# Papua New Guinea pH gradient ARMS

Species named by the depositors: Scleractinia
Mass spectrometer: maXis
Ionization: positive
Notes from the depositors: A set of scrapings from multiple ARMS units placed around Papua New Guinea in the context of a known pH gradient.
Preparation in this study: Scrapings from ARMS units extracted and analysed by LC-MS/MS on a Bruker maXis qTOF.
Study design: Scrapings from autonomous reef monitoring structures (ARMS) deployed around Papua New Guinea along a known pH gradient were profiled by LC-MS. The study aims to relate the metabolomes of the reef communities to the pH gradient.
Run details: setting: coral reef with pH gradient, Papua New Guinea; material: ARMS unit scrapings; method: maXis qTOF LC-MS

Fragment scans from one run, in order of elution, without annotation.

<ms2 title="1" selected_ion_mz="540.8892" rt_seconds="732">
<Mz>129.9903 130.9880 135.0034 135.0529 158.9625 197.9729 200.9520 203.0808 209.0775 217.1072 226.9455 243.9344 259.9644 265.9557 266.9743 267.0556 269.1379 277.1866 294.9475 336.9328 537.3882 538.6069</Mz>
<rel_int>17 11 26 16 26 36 100 15 11 17 41 17 16 14 15 23 12 12 11 16 11 11</rel_int>
</ms2>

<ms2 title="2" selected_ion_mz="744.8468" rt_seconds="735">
<Mz>158.9604 226.9509 265.9627 294.9370 311.9197 333.9438 334.9301 336.9292 362.9291 362.9370 401.9411 404.9105 430.9171 447.9057 469.9328 472.9035 474.9505 498.8973 537.9163 540.8978 541.8895 718.8216</Mz>
<rel_int>19 100 32 22 25 16 17 61 27 18 40 25 75 16 41 91 15 17 50 49 19 20</rel_int>
</ms2>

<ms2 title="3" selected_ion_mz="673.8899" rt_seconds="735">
<Mz>129.9848 140.9655 158.9682 174.9299 175.8524 200.9551 201.9539 221.1199 226.9534 265.9619 294.9411 296.9954 302.8790 336.9284 343.0980 362.9288 364.9226 369.8971 443.9348 511.9399 582.8610 671.4155</Mz>
<rel_int>8 11 15 10 9 41 15 8 100 47 17 7 11 11 9 8 8 8 8 8 9 10</rel_int>
</ms2>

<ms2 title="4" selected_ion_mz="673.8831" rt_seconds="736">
<Mz>129.9868 158.9606 197.9747 200.9523 201.9540 225.0318 226.9495 236.8534 242.9289 265.1472 265.9634 294.9328 336.9277 337.9384 362.9305 388.8280 430.9139 436.8600 447.9571 490.2454 605.4570 669.9419</Mz>
<rel_int>13 42 24 91 12 15 100 11 12 12 55 14 40 13 24 13 12 16 14 11 12 12</rel_int>
</ms2>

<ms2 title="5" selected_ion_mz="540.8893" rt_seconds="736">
<Mz>107.9674 129.9883 130.9858 132.9820 135.0021 158.9642 159.9685 190.0853 197.9697 200.9524 211.0914 226.9488 227.9521 243.9366 265.9604 280.8474 309.1668 336.9220 387.8475 404.1438 420.9510 539.3281</Mz>
<rel_int>12 19 13 14 21 19 13 11 18 100 11 33 12 11 14 14 11 17 12 10 12 17</rel_int>
</ms2>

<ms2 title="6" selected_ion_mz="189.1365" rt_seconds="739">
<Mz>96.0785 105.0755 121.0880 122.0997 130.9611 131.0682 133.0740 134.0977 135.1008 136.0845 145.0996 148.1097 149.1196 158.0864 159.1001 160.1061 161.1363 173.1082 174.1257 175.1382</Mz>
<rel_int>16 10 11 14 7 7 16 100 29 9 13 11 18 10 13 17 7 13 14 11</rel_int>
</ms2>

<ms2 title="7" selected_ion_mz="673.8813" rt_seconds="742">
<Mz>129.9869 158.9615 160.9645 200.9532 226.9543 228.9570 242.9241 243.9290 245.1178 265.9629 305.9491 334.9526 336.9295 336.9918 362.9438 378.8955 401.0135 404.9110 408.1832 430.9282 502.8896 606.9865</Mz>
<rel_int>36 23 15 37 76 13 18 14 15 100 13 12 67 13 13 13 22 29 16 13 13 15</rel_int>
</ms2>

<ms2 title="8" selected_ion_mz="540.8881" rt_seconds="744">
<Mz>123.0405 129.9859 131.9971 158.9622 197.9721 198.9478 200.9532 201.9655 226.9536 242.9198 243.9414 265.9630 269.0016 273.1828 309.1391 336.9260 371.1696 378.9165 407.2227 407.2629 538.3453 539.3293</Mz>
<rel_int>11 22 10 23 10 13 100 11 51 11 17 16 12 15 15 10 13 14 10 18 10 16</rel_int>
</ms2>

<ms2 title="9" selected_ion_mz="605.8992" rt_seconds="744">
<Mz>129.9850 158.9643 174.9381 197.9721 200.9528 226.9527 227.9540 228.9532 232.9250 242.9198 264.9369 265.9631 268.9396 269.0244 375.9316 430.9025 434.8784 437.8760 488.4145 515.8885 546.4101 603.4185</Mz>
<rel_int>28 44 17 15 84 100 17 17 17 14 15 79 31 15 16 15 16 14 18 18 14 15</rel_int>
</ms2>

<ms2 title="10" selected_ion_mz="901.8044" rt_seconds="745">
<Mz>158.9885 217.1225 218.9239 226.9511 228.9491 242.9229 294.9419 346.1503 362.9301 422.8855 430.9163 488.8663 490.8515 498.9033 558.8549 566.8873 582.8668 608.8855 624.8711 634.8840 770.8458 831.7485</Mz>
<rel_int>19 18 20 100 16 18 16 17 64 25 78 19 20 44 18 90 22 16 21 16 19 18</rel_int>
</ms2>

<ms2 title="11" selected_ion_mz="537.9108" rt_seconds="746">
<Mz>129.9875 158.9627 197.9766 198.9758 200.9537 226.9516 251.1242 265.9627 266.9669 275.1039 294.9484 305.9560 313.8741 321.1653 333.0103 401.1251 406.9055 426.8107 499.3922 535.3336 535.7625 535.8224</Mz>
<rel_int>27 58 50 15 100 65 17 37 21 15 20 13 18 25 14 20 17 11 15 13 17 15</rel_int>
</ms2>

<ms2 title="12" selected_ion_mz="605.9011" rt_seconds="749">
<Mz>129.9888 132.9841 158.9650 174.9380 197.9769 200.9518 216.9230 226.9530 227.9551 243.9195 264.0822 265.9615 266.9619 309.1284 311.9270 312.0079 336.9259 375.9545 397.2281 430.9101 602.5842 603.5195</Mz>
<rel_int>26 13 24 12 13 100 22 55 11 14 12 46 14 20 13 12 40 12 12 11 12 11</rel_int>
</ms2>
